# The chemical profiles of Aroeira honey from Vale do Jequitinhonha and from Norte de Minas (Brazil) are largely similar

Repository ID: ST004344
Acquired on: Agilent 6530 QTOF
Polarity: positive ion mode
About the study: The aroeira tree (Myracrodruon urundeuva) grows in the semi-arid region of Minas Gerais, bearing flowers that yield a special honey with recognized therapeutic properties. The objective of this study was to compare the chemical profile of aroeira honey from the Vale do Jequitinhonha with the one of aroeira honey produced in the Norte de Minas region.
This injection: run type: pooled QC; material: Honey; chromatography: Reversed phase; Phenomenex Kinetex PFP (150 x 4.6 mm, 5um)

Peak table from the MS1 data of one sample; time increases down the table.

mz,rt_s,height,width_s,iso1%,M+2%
134.891,473,1.2e3,6,-,-
150.112,474,2.1e3,13,-,-
414.272,474,1.1e3,12,-,-
170.994,474,1.2e3,6,-,-
338.144,475,1.7e3,15,-,-
105.034,475,1.4e3,7,-,-
146.060,475,1.8e3,6,-,-
265.026,475,1.5e3,9,-,-
225.113,475,1.2e3,6,-,-
116.931,476,1.3e3,46,-,-
231.120,477,3.1e3,14,-,-
391.207,477,1.4e3,12,-,-
289.119,477,3.4e3,5,25,-
479.165,477,2.4e3,5,-,-
141.002,477,2.1e3,10,-,-
176.071,477,1.2e3,6,-,-
223.063,477,1.1e3,8,-,-
387.161,478,2.8e3,4,-,-
119.048,478,2.4e3,4,-,-
218.080,478,2.0e3,5,-,-
108.057,479,4.2e3,4,-,-
501.158,479,4.2e3,4,32,-
319.130,479,4.1e3,19,23,-
107.049,479,3.9e3,4,-,-
371.167,479,3.3e3,4,-,-
234.045,479,3.0e3,5,-,-
128.951,479,2.1e3,30,-,-
365.104,479,1.9e3,7,-,-
105.043,479,1.9e3,4,-,-
138.093,479,1.7e3,4,-,-
147.044,479,1.5e3,7,-,-
316.178,479,1.4e3,6,-,-
332.021,479,1.3e3,5,-,-
499.191,479,1.2e3,11,-,-
285.993,479,1.1e3,3,-,-
360.108,479,4.8e3,6,23,-
240.060,479,4.6e3,4,-,-
349.140,479,4.4e3,8,26,-
359.123,479,2.2e3,6,-,-
117.058,479,2.1e3,5,-,-
236.128,479,1.3e3,4,-,-
280.049,479,1.3e3,3,-,-
521.180,479,1.2e3,6,-,-
367.150,480,4.0e3,7,-,-
120.057,480,2.9e3,5,-,-
533.221,480,1.3e3,3,-,-
389.133,480,1.2e3,5,-,-
368.148,480,1.1e3,3,-,-
313.123,480,1.1e3,20,-,-
323.161,480,3.6e3,6,-,-
305.150,480,2.6e3,5,-,-
114.068,480,1.4e3,10,-,-
144.081,480,1.4e3,6,-,-
149.059,481,2.6e3,8,-,-
121.102,481,1.1e3,9,-,-
378.120,481,2.4e3,4,-,-
314.161,481,1.8e3,6,-,-
254.093,482,4.5e3,4,-,-
166.959,482,1.2e3,18,-,-
330.189,482,1.2e3,7,-,-
193.931,482,1.2e3,4,-,-
316.992,482,1.1e3,24,-,-
228.101,482,1.8e3,4,-,-
137.964,482,1.1e3,11,-,-
289.090,483,1.6e3,11,-,-
545.124,483,1.5e3,4,-,-
170.997,483,1.2e3,3,-,-
309.098,483,3.7e3,7,-,-
241.944,483,2.6e3,181,-,-
165.055,483,1.8e3,8,-,-
296.150,483,1.7e3,11,-,-
141.958,483,1.4e3,6,-,-
302.197,483,1.3e3,6,-,-
223.067,483,1.1e3,6,-,-
351.081,484,1.8e3,38,-,-
258.076,484,2.5e3,4,-,-
143.034,484,1.2e3,7,-,-
306.094,484,1.1e3,5,-,-
338.149,484,1.1e3,6,-,-
469.132,485,1.8e3,4,-,-
301.189,485,1.7e3,7,-,-
126.967,485,1.3e3,16,-,-
216.979,485,1.2e3,13,-,-
149.059,485,1.8e3,7,-,-
295.120,485,1.4e3,3,-,-
530.204,485,1.2e3,10,-,-
208.098,485,1.1e3,4,-,-
245.101,486,4.1e3,4,-,-
191.002,486,1.1e3,7,-,-
132.081,486,4.2e3,5,-,-
358.153,486,2.3e3,3,-,-
231.119,486,1.6e3,7,-,-
238.107,486,1.5e3,8,-,-
223.062,486,1.2e3,3,-,-
128.070,486,1.2e3,12,-,-
178.086,487,2.8e3,5,-,-
338.145,487,1.7e3,4,33,-
323.073,487,1.5e3,6,-,-
309.121,487,1.4e3,4,-,-
167.034,487,1.5e3,15,-,-
303.144,487,1.3e3,10,-,-
104.050,487,1.1e3,7,-,-
132.045,488,4.4e3,4,-,-
227.125,488,2.9e3,6,-,-
393.298,488,2.4e3,36,-,-
233.133,488,1.1e3,5,-,-
242.093,488,2.9e3,4,-,-
244.941,488,2.3e3,24,-,-
529.203,489,3.9e3,10,-,-
331.130,489,3.6e3,4,23,-
431.182,489,1.9e3,5,-,-
107.050,489,1.6e3,7,-,-
311.137,489,1.4e3,16,-,-
186.149,489,1.2e3,12,-,-
204.062,489,1.1e3,4,-,-
320.186,490,3.0e3,4,-,-
132.102,490,1.7e3,35,-,-
150.126,490,1.3e3,3,-,-
201.126,490,1.1e3,5,-,-
135.080,490,4.0e3,4,-,-
257.092,490,3.1e3,5,-,-
441.802,490,1.3e3,42,-,-
273.122,490,1.2e3,3,-,-
327.134,491,4.4e3,4,25,-
201.103,491,4.2e3,4,23,-
105.070,491,3.2e3,5,-,-
266.139,491,2.7e3,5,-,-
391.285,491,2.3e3,20,-,-
349.096,491,1.3e3,6,-,-
287.108,491,1.3e3,4,-,-
150.112,491,1.5e3,12,-,-
109.944,492,1.2e3,2,-,-
579.293,492,1.1e3,7,-,-
353.306,492,1.1e3,11,-,-
334.112,492,1.1e3,4,-,-
297.240,492,3.4e3,8,-,-
279.159,492,2.0e3,6,-,-
122.968,492,1.5e3,5,-,-
261.040,492,1.3e3,5,-,-
151.112,492,1.2e3,14,-,-
133.928,493,1.9e3,12,-,-
323.110,493,1.5e3,4,-,-
138.965,493,1.3e3,18,-,-
363.115,493,1.2e3,8,-,-
329.173,493,2.8e3,14,-,-
315.157,493,2.4e3,8,-,-
347.126,493,2.2e3,5,22,-
451.166,493,2.0e3,5,-,-
123.099,493,1.6e3,18,-,-
121.029,494,3.1e3,37,-,-
148.076,494,2.5e3,4,-,-
451.172,494,2.0e3,4,-,-
114.065,494,1.3e3,14,-,-
240.943,494,3.3e3,141,-,-
273.185,494,1.6e3,13,-,-
158.062,494,1.5e3,6,-,-
141.958,494,1.2e3,24,-,-
121.100,494,1.2e3,8,-,-
225.111,495,3.1e3,8,-,-
140.957,495,1.5e3,24,-,-
167.107,495,1.5e3,7,-,-
109.030,495,1.2e3,5,-,-
465.185,495,1.5e3,5,-,-
112.956,495,1.4e3,9,-,-
943.993,496,1.5e3,11,-,-
411.117,496,1.3e3,9,-,-
368.209,496,1.2e3,4,-,-
387.157,496,1.2e3,7,-,-
238.097,496,1.2e3,4,-,-
353.302,496,1.1e3,22,-,-
303.136,496,3.2e3,8,-,-
276.123,496,2.0e3,10,-,-
156.080,496,1.2e3,7,-,-
313.179,496,1.2e3,14,-,-
306.152,497,2.4e3,2,32,-
165.066,497,2.1e3,5,-,-
161.060,497,2.1e3,16,-,-
132.080,497,1.7e3,8,-,-
145.087,497,1.1e3,3,-,-
146.060,497,3.8e3,5,-,-
321.145,497,2.6e3,9,-,-
332.119,497,2.0e3,7,-,-
153.055,497,1.9e3,4,-,-
218.067,497,1.6e3,6,-,-
124.039,497,1.1e3,10,-,-
331.130,498,4.3e3,10,-,-
317.186,498,2.3e3,4,-,-
162.058,498,1.1e3,7,-,-
325.165,498,1.1e3,12,-,-
135.045,498,2.2e3,5,-,-
290.115,498,1.9e3,5,-,-
378.119,498,1.6e3,6,-,-
179.071,498,1.6e3,13,-,-
201.122,498,1.2e3,9,-,-
257.189,498,1.1e3,10,-,-
205.097,498,1.1e3,6,-,-
365.105,498,1.1e3,10,-,-
185.108,499,1.4e3,10,-,-
115.095,499,1.2e3,4,-,-
128.951,499,2.1e3,42,-,-
